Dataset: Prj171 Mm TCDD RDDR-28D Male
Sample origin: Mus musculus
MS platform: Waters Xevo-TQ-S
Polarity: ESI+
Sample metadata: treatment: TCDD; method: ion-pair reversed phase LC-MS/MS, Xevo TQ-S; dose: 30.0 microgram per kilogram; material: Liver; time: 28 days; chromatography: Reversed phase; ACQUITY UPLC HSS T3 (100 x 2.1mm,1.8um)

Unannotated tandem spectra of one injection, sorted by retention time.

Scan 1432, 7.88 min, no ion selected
TOP (>50%): 150.100
MID (5-20%): 156.100, 194.000

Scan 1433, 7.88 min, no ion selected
TOP (>50%): 150.100
MID (5-20%): 156.100, 194.000

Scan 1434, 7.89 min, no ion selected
TOP (>50%): 150.100
MID (5-20%): 156.100
LOW (<5%): 194.000

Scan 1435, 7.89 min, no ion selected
TOP (>50%): 150.100
MID (5-20%): 156.100
LOW (<5%): 194.000

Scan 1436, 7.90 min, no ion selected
TOP (>50%): 150.100
MID (5-20%): 156.100, 194.000

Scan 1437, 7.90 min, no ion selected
TOP (>50%): 150.100
MID (5-20%): 156.100
LOW (<5%): 194.000

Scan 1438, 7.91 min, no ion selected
TOP (>50%): 150.100
MID (5-20%): 156.100
LOW (<5%): 194.000

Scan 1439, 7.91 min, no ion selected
TOP (>50%): 150.100
MID (5-20%): 156.100
LOW (<5%): 194.000

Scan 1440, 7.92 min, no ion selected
TOP (>50%): 150.100
MID (5-20%): 156.100
LOW (<5%): 194.000

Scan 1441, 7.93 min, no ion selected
TOP (>50%): 150.100
MID (5-20%): 156.100
LOW (<5%): 194.000

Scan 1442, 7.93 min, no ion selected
TOP (>50%): 150.100
MID (5-20%): 156.100
LOW (<5%): 194.000

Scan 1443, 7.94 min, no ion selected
TOP (>50%): 150.100
MID (5-20%): 156.100
LOW (<5%): 194.000
